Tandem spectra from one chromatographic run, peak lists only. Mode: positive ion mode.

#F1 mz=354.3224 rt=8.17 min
347.2456   4.2
343.7891   7.3
343.2896   12.5
332.2987   6.8
313.2932   5.9
265.2733   22.8
264.2704   48.9
264.1732   5.7
239.2545   5.1
225.1802   4.7
184.0723   100.0
141.1311   5.1
135.0850   4.3
121.0708   4.0
117.0768   4.6
113.0777   7.6
87.0920   4.2
77.0057   6.2

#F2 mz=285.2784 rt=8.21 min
285.2803   100.0
283.2819   35.5
283.2123   23.3
265.2466   21.1
251.1703   36.7
243.2866   31.1
238.2507   36.7
215.2043   22.2
195.1668   37.8
186.0547   23.3
177.1579   28.9
153.1339   30.0
131.1076   52.2
125.0948   23.3
99.1144   40.0
85.1025   26.7

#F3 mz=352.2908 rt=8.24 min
343.7874   3.7
343.2918   5.2
331.3047   6.6
313.2889   2.6
265.2726   12.0
264.2684   64.8
256.2597   5.0
237.2357   2.1
185.0784   5.4
184.0742   100.0
128.1050   2.1
124.9963   11.6
121.0960   2.5
101.0280   2.0
86.0984   5.2

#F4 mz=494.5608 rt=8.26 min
494.5662   100.0
492.5218   8.7
492.4496   3.8
491.4266   3.3
481.5651   5.1
454.3257   5.0
453.3278   11.0
369.3387   3.6
308.8662   3.8
270.2954   3.4
233.1713   4.0
187.0353   7.2
165.0763   5.3
153.0060   3.3
132.9545   4.0
120.9643   3.2
98.9844   5.6
77.0592   3.2

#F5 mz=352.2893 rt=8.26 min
343.2848   9.5
331.2993   11.6
313.2931   3.0
279.1413   2.6
265.2735   19.7
264.2682   89.9
256.2628   12.9
241.2380   2.6
184.0728   100.0
169.0856   2.6
168.9655   3.0
164.8647   2.6
124.9994   6.0
113.0956   2.6
109.1019   2.6
86.0967   5.7
77.0067   3.2
75.0253   2.6

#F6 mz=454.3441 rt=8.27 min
452.5155   25.5
451.6948   10.7
451.3373   7.4
404.3591   10.4
328.3065   7.4
271.1790   10.7
256.1322   10.4
241.2195   9.7
240.2605   8.1
205.0475   24.2
189.0412   13.1
188.0412   51.7
187.0369   100.0
171.0977   8.4
165.1659   10.1
157.0941   9.4
141.0197   10.7
98.9825   16.4

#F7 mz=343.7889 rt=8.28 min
343.7843   8.3
341.2585   7.2
327.1983   8.1
301.3177   7.2
301.2332   7.6
300.3277   9.5
300.0049   5.8
265.2736   18.5
264.2700   71.6
256.2519   7.2
247.2491   7.2
239.2355   5.8
185.0768   24.5
184.0721   100.0
134.0921   5.8
133.0866   6.7
125.0011   7.4
86.0954   9.9

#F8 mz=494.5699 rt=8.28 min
494.5660   100.0
492.5371   3.1
454.3452   7.1
453.3353   16.7
446.3367   3.2
441.2188   2.5
412.1901   3.3
300.6879   2.8
289.6974   3.8
270.3135   4.3
268.1768   2.7
267.1702   2.7
237.1051   2.1
236.2361   2.4
221.1051   2.6
204.1889   3.2
187.0395   7.5
186.1362   2.1

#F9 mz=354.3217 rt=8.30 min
343.7899   5.8
343.2758   4.9
332.3077   4.3
331.3097   20.1
313.2961   9.5
265.2737   12.9
264.2690   47.7
236.2382   3.5
186.0754   3.1
185.0749   7.7
184.0736   100.0
147.0823   3.4
125.0004   12.1
113.0767   4.6
109.0993   5.0
86.0961   6.8
79.0186   2.7
77.0056   6.1

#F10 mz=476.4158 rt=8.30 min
474.4182   10.6
474.3323   9.0
473.8872   9.0
459.2671   9.3
458.4474   12.3
435.3581   10.3
432.3604   54.2
431.3541   100.0
420.2430   9.3
347.3417   9.3
251.0477   8.6
171.0187   14.3
167.0699   17.6
166.0547   8.6
151.0739   15.0
137.0603   10.3
111.0786   12.0
98.9848   41.5

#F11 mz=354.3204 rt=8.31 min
354.3156   11.2
343.2868   5.5
332.3068   6.7
331.3028   15.0
313.2934   7.8
295.2780   4.0
265.2729   10.0
264.2686   48.6
256.2647   4.2
185.0723   7.8
184.0741   100.0
131.0872   6.3
125.0013   5.8
121.1036   3.6
117.0779   3.2
115.0995   3.0
109.1008   4.1
95.0158   4.4

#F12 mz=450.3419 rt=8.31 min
450.3366   52.2
448.4726   12.0
447.2813   26.1
370.7247   11.2
228.1030   29.3
217.0931   13.3
196.1174   10.4
187.0347   100.0
181.0453   9.6
180.0612   14.9
175.1352   10.0
168.0857   10.0
167.0745   12.0
165.0693   12.9
137.1314   13.7
137.0605   20.1
135.0815   11.2
101.0690   9.6

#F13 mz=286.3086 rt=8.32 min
286.3129   100.0
284.1462   4.3
247.1171   5.0
203.8831   4.8
97.0658   5.3
85.1030   7.4

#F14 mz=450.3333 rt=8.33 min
448.3935   22.7
447.4261   19.3
447.3624   20.0
358.2913   15.3
228.0963   34.7
216.0991   21.3
205.1065   16.7
201.1422   20.0
189.0947   17.3
187.0357   100.0
182.1003   18.7
170.0985   16.7
155.0888   24.0
153.0509   28.7
149.1321   22.7
119.0883   22.7
98.9858   29.3
95.0845   22.0

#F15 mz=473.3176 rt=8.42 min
473.3203   70.8
471.3263   15.9
470.4021   8.6
431.3558   15.9
418.2634   11.2
417.2550   54.2
413.3769   2.8
362.1975   17.7
361.1942   100.0
351.9801   3.6
306.1306   5.5
305.1319   38.6
285.1643   3.1
250.0706   3.9
249.0691   44.3
175.0747   3.3
161.1371   2.7
98.9833   4.7

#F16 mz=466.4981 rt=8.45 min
466.5006   100.0
464.5050   3.4
464.4154   4.3
463.4406   3.1
432.3648   2.9
311.0748   3.3
290.2777   2.1
279.1829   2.1
270.3179   2.3
242.2471   5.3
223.0762   3.2
214.2152   3.2
212.1310   2.6
211.2199   2.0
198.1087   2.1
163.1496   2.3
98.9824   2.1
95.0881   2.0

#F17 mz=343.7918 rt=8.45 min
343.7917   6.4
334.2562   9.4
327.1927   5.0
289.1604   5.4
265.2685   25.8
264.2683   53.8
250.2507   5.4
186.0796   4.2
185.0681   4.0
184.0734   100.0
166.0661   4.4
140.1398   5.4
125.0026   6.2
95.0845   9.8
94.0692   6.7
86.0983   7.3
85.1037   10.0
82.0635   4.4

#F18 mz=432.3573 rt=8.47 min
432.3571   82.7
413.3473   7.6
267.1721   6.0
207.1008   6.8
193.0865   6.5
192.1125   8.8
191.1052   47.5
177.0915   8.8
168.0766   7.2
167.0701   100.0
165.0895   13.9
165.0574   6.5
164.0827   17.8
152.0825   6.1
151.0746   23.6
116.9937   9.6
109.1020   6.2
98.9837   89.1

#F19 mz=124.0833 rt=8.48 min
110.0850   20.9
83.0607   100.0
81.0697   20.0

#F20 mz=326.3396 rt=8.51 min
326.3417   48.5
310.3041   5.3
291.1626   6.6
287.1497   6.6
285.3249   9.1
285.2939   7.5
284.8799   4.7
284.2944   100.0
284.2622   6.4
252.9978   7.5
184.0712   7.5
178.2299   12.7
167.1759   5.8
127.1473   6.4
85.0861   5.0

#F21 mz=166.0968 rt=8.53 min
166.0956   100.0
142.9635   4.4
125.0698   6.4
124.0868   77.5
122.0849   5.5
84.0499   9.1

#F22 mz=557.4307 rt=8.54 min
543.4631   59.3
479.8791   43.0
431.3517   44.2
404.1952   34.9
371.0928   38.4
285.2556   55.8
263.1658   37.2
240.8372   36.1
175.1381   57.0
151.0702   36.1
147.9836   46.5
133.0801   37.2
125.1067   51.2
124.0888   60.5
117.0892   100.0
85.0996   37.2
83.0468   34.9
81.0691   36.1

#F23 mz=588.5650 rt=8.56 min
588.5698   67.3
586.0596   21.2
585.4225   11.5
366.2665   10.6
311.3046   9.2
310.3123   21.9
310.2829   11.7
299.1398   8.3
272.2330   10.4
263.2379   12.0
262.2544   16.1
254.2466   10.6
237.2419   20.7
236.2406   100.0
227.0043   9.2
224.2358   25.6
181.1750   8.3
169.1038   8.8

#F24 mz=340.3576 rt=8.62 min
340.3590   100.0
338.3403   10.7
322.3195   2.7
321.3096   5.0
321.2547   2.8
264.2672   2.1
251.1960   1.3
221.1539   1.4
212.1999   1.6
184.0740   8.0
154.1262   1.6
135.1189   2.0
125.0020   1.6
98.0687   2.2
97.0995   1.7
93.0648   1.4
88.0770   5.2
81.0698   3.2

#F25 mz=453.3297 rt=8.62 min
453.3347   100.0
451.4614   2.6
414.3104   2.4
336.2455   2.0
310.3076   4.4
205.0497   2.1
189.0443   3.4
188.0808   2.4
188.0426   7.5
187.1811   1.9
187.0372   61.4
155.1040   3.7
142.9943   3.1
140.0724   2.6
124.0861   1.8
98.9861   2.2
97.0632   2.3
85.1005   2.2

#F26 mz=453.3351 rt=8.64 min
453.3362   100.0
451.4537   2.9
450.3945   1.6
450.2821   1.6
349.3122   1.9
268.0270   1.6
267.1712   1.6
265.2541   2.0
245.2007   2.4
216.9511   2.5
205.0451   2.6
188.0412   3.8
187.0367   59.3
186.9942   1.7
173.1078   3.0
155.1020   6.2
116.9971   1.7
115.9685   2.0

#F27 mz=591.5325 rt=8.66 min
589.5739   18.8
589.4890   17.6
588.5712   46.3
576.5737   26.3
311.3141   22.7
310.3121   63.0
293.2103   100.0
291.2704   23.3
279.2348   22.7
263.2314   17.3
254.2518   34.3
237.2396   37.0
236.2402   73.4
233.1737   15.8
175.1323   28.4
133.1036   17.6
117.0932   23.3
97.1039   24.5

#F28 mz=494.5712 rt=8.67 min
494.5651   100.0
492.5785   1.6
492.5116   10.2
492.2229   2.2
491.4999   3.3
453.3333   18.5
436.3798   2.5
436.2858   1.6
372.1772   2.0
282.2840   1.6
222.1480   1.5
212.9358   1.7
195.1364   1.5
187.0378   11.4
166.0947   3.1
165.0892   3.1
98.9829   8.1
80.0545   1.5

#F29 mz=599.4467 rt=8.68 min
599.4532   100.0
597.5151   16.6
596.5919   6.9
596.3983   6.8
541.2465   7.3
319.1523   6.8
299.2632   8.1
281.2534   11.1
215.1367   7.5
209.1339   6.2
198.1411   6.6
166.1239   11.8
166.0960   17.8
124.0897   13.9
117.0896   8.0
116.0743   6.6
97.0933   7.6
87.0432   9.0

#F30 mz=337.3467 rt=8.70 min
337.3479   100.0
335.3603   10.6
321.3130   27.1
319.2233   14.7
295.1076   10.3
263.1942   14.7
225.2197   10.6
179.1421   9.2
125.0980   8.9
111.1194   12.7
107.0804   10.3
101.1196   10.6
99.0783   11.0
98.1050   8.6
97.1036   13.0
85.1026   13.4
83.0854   15.1
82.0726   11.0

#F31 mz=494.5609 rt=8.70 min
494.5674   100.0
492.5034   6.2
492.2850   1.7
491.4935   4.6
476.4165   1.9
454.3331   2.6
453.3372   13.9
341.3615   1.7
319.2054   2.6
254.2867   1.9
253.3085   1.9
237.2529   1.8
187.0366   16.1
165.0936   1.7
157.1273   3.4
151.1464   1.6
127.1471   1.6
98.9841   6.5

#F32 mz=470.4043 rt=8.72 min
470.3985   100.0
468.5361   23.6
468.4080   9.3
467.5381   46.6
467.4968   16.7
409.1924   6.0
305.1803   8.3
221.0432   6.2
217.1757   6.7
206.1158   9.1
205.1084   9.5
204.1014   31.7
203.0305   10.1
189.1131   8.7
175.0786   10.7
121.1000   6.5
97.1049   7.5
95.0857   7.5

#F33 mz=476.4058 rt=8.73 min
433.3553   8.5
432.3434   11.9
431.3524   100.0
427.3590   13.7
305.2941   8.7
263.1765   8.5
235.1366   8.5
221.1132   14.2
208.1086   8.8
207.1009   17.7
177.0902   8.8
175.0795   9.4
168.0726   14.2
167.0720   60.4
165.0872   9.8
161.0577   11.2
123.0839   10.4
98.9834   66.4

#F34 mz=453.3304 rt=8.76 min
453.3342   100.0
438.0685   2.1
436.3286   2.1
393.3274   1.9
313.3129   1.8
297.1947   2.2
279.2463   1.9
205.0472   10.1
199.1489   2.0
189.0877   2.5
188.0408   14.0
187.0366   89.4
159.1377   1.9
99.0804   1.9

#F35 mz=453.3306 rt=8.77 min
453.3344   100.0
435.3649   1.8
434.3281   1.7
405.3615   2.1
401.1932   2.2
380.8087   2.0
362.3331   2.6
273.1572   2.2
227.1301   1.8
215.1821   2.2
205.0411   3.2
191.0832   1.9
189.0475   1.9
188.0411   5.0
187.0368   73.4
127.0114   2.0
125.0982   1.8
98.9843   6.5

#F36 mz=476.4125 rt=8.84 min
445.3560   6.6
435.3611   8.2
433.3670   12.8
432.3528   43.6
431.3534   100.0
431.1047   5.1
385.3570   5.1
267.1737   5.1
193.0870   9.2
189.0905   8.9
179.0784   8.8
167.0945   5.9
167.0702   41.1
165.0528   9.4
161.0578   6.9
151.0736   11.1
137.0579   5.1
98.9838   27.7

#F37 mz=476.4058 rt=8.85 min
435.3628   4.0
432.3515   20.8
431.3525   100.0
235.1286   4.2
203.1018   3.1
194.0853   4.0
193.0891   4.5
191.0679   5.4
179.0778   3.4
177.0846   2.9
169.0730   2.6
167.0696   20.9
161.0635   3.4
151.0766   2.5
149.0582   3.1
142.1657   2.7
98.9838   14.7
97.1041   4.0

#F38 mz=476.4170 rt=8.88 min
474.5086   4.0
474.1112   6.5
435.3717   4.3
432.3527   30.0
432.3075   4.7
431.3501   100.0
403.3413   5.0
395.3322   3.9
289.9343   5.1
221.1170   9.3
207.1048   7.3
193.0893   6.1
167.0698   26.1
165.0776   7.7
151.0714   7.6
140.9651   3.9
138.0518   3.6
98.9839   30.2

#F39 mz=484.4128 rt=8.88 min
484.4146   100.0
482.4001   40.9
481.5459   21.8
470.4873   6.0
466.4629   5.3
445.1965   4.0
443.3705   4.5
284.2139   4.9
246.2435   4.5
219.1263   4.0
218.1152   24.3
200.1584   4.5
198.0339   5.5
192.9789   4.0
185.1382   4.5
177.0772   12.8
176.0743   5.1
77.0058   6.2

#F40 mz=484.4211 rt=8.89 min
484.4184   100.0
482.5548   7.3
482.4455   12.7
482.3956   33.6
481.5532   25.0
481.2663   7.3
471.4175   7.7
288.9071   7.7
283.1765   6.7
272.1617   7.7
246.2436   6.9
243.1077   6.1
219.1235   7.1
218.1178   26.1
213.1754   6.5
194.1223   6.1
179.1552   7.1
99.1163   6.1

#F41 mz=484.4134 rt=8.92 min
484.4158   100.0
482.5751   4.3
482.4573   3.5
482.4029   18.9
481.5454   9.3
481.0721   4.3
465.3313   4.4
441.3331   3.8
414.9337   5.0
344.3323   3.5
234.1505   7.2
228.2086   4.3
219.1264   8.8
218.1174   21.5
175.0616   3.7
165.0896   3.5
123.0940   4.7
81.0342   4.9

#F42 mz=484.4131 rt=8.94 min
484.4169   100.0
482.4012   14.5
481.5479   7.2
468.4612   3.7
467.3790   4.1
446.3071   3.6
369.3438   3.6
299.3121   3.3
292.1388   5.7
220.1316   3.2
219.1258   5.8
218.1183   22.0
209.2261   3.8
176.0659   9.7
151.0697   3.3
146.0561   4.2
89.0630   3.1
81.0189   3.3

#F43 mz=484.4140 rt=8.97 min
484.4154   100.0
482.4576   6.1
482.3995   19.8
481.5526   6.0
440.3137   3.9
288.2000   3.5
222.1481   3.9
220.1243   5.3
219.1251   6.7
218.1197   14.9
207.1310   3.5
179.0766   3.5
178.0810   4.5
176.0688   10.1
169.0337   3.9
166.0664   3.4
147.0837   6.0
87.0422   3.8

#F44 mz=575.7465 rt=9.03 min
573.5527   13.2
573.4805   14.1
573.3831   24.2
573.3462   23.9
558.4518   20.4
346.0756   15.1
245.1712   14.5
233.1814   30.2
215.1427   49.7
186.1251   34.3
175.1322   50.3
165.0908   28.6
137.1303   15.1
137.1060   25.1
117.0900   100.0
108.0847   19.5
99.0800   25.1
81.0293   17.9

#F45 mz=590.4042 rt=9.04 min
590.3976   100.0
588.5046   9.1
588.3953   8.7
587.4330   10.4
574.5377   7.9
438.2938   11.2
312.3104   7.1
310.3103   24.9
309.2795   14.9
279.2293   8.7
247.8306   9.3
244.1734   7.3
219.1466   7.7
197.1947   8.5
175.1319   9.5
155.1860   9.5
122.1262   8.9
117.0906   7.1

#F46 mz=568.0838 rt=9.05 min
566.5436   30.6
566.4871   17.3
565.5709   40.2
429.3684   22.9
349.2686   23.3
327.3398   31.6
311.3130   27.9
310.3099   66.5
299.3050   31.9
282.2820   67.1
282.2484   15.6
281.2898   15.3
233.1718   28.2
205.1621   16.3
175.1345   71.8
165.0899   100.0
117.0903   90.4
108.0876   18.9

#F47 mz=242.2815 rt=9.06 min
242.2837   100.0
225.0928   3.6
223.1688   3.0
176.1172   4.1
85.1008   14.3

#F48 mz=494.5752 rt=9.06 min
492.5065   12.7
454.3472   18.3
453.3317   47.1
435.3687   8.3
435.3433   10.0
368.7554   10.0
282.2790   10.0
268.2624   8.9
267.1743   18.7
254.2440   9.6
242.2838   15.6
212.2367   8.3
187.0359   43.1
167.0884   7.4
137.0571   6.9
133.0897   12.7
116.9946   11.4
98.9841   100.0

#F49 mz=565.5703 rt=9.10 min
565.5667   100.0
563.5298   11.6
562.5297   13.0
562.4952   13.3
562.3333   8.4
440.4932   8.0
328.3358   9.0
327.3383   28.1
311.3138   31.5
310.3116   51.4
309.3252   9.4
299.3049   22.9
283.2839   24.1
282.2771   97.6
281.2943   19.3
243.1162   8.2
166.0916   8.4
165.0892   34.9

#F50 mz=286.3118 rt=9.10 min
286.3113   100.0
284.3306   7.9
245.1292   4.3
189.1582   6.7
95.0829   4.1
83.0819   3.2

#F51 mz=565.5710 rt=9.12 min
565.5670   84.2
563.5011   5.5
563.3644   5.8
562.4973   9.0
328.3351   8.6
327.3403   12.5
312.3293   5.4
311.3157   20.5
310.3121   95.9
309.3250   21.7
300.3077   7.2
299.3078   32.9
283.2846   11.6
282.2790   100.0
281.2943   10.3
165.0890   20.8
117.0908   5.8
99.0812   6.5

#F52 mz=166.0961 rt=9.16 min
166.0972   100.0
149.0191   2.3
148.0875   6.4
138.0877   2.7
126.0838   3.7
125.0875   4.7
124.0871   57.4
123.0886   4.2
120.0755   2.4
84.0730   3.1
84.0403   5.0
83.0605   5.5

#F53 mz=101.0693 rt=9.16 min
101.0718   100.0
100.0756   48.2
100.0542   5.2

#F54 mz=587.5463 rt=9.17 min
587.5523   100.0
585.4883   7.3
569.4915   7.2
369.3330   6.7
263.2377   11.6
233.1776   10.9
204.1532   6.4
179.1195   5.9
175.1332   20.5
165.1648   5.9
163.1489   8.6
149.1268   7.8
146.1109   6.2
137.1059   8.5
121.1010   6.0
117.0883   15.3
99.0783   8.6
89.1095   6.5

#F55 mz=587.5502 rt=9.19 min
587.5488   100.0
585.4760   4.6
584.7216   3.2
534.0952   3.6
452.4219   3.8
291.2131   4.4
263.2379   10.4
245.2308   3.2
233.1714   8.5
217.1152   3.0
206.9119   3.8
199.1383   3.9
175.1344   16.6
161.1153   3.1
155.9645   3.8
146.0991   3.4
118.0939   3.2
117.0907   16.1

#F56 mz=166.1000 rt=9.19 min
166.0975   100.0
125.9784   3.5
125.0779   6.1
124.0862   69.4
109.0275   2.9
85.0400   2.5

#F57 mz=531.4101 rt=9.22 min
529.5136   10.0
529.4201   10.8
528.5211   5.7
528.3149   6.5
515.5256   9.6
498.2965   7.8
431.3507   14.9
358.3061   5.9
307.1159   6.1
265.2664   6.3
248.0605   7.2
207.1016   7.2
188.0799   5.5
169.0421   5.7
165.0599   7.0
102.1286   12.5
101.0701   100.0
98.9905   6.1

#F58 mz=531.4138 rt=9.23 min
529.3616   7.8
528.5001   6.9
528.4286   4.0
515.5324   5.7
454.9052   3.6
431.3664   4.6
331.3055   5.3
319.3120   5.4
222.0898   3.5
189.1337   4.9
178.0884   3.5
177.1650   4.6
167.0679   7.7
165.0874   3.6
161.0940   4.0
144.1349   3.6
102.1271   6.9
101.0699   100.0

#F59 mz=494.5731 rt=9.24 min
492.5471   3.0
491.4785   2.7
491.4167   2.6
456.3404   3.3
455.3493   3.8
454.3375   29.9
453.9237   2.5
453.3357   100.0
436.3631   3.6
283.2767   3.1
267.1700   2.5
210.0453   2.3
205.0455   2.3
188.0388   4.1
187.0356   47.1
117.0020   2.5
107.0828   2.3
98.9837   15.2

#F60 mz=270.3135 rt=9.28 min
270.3167   100.0
258.2109   11.9
230.1410   9.7
173.1042   5.8
148.0907   10.6
124.0858   10.3
111.1207   7.1

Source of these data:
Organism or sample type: Homo sapiens
MS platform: maXis
Study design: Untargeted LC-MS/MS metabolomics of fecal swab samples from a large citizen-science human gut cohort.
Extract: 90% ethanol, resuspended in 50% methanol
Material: feces
Clinical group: unhealthy (not otherwise specified)
Study: AmericanGut3K dataset
Tags: Fecal
Accession: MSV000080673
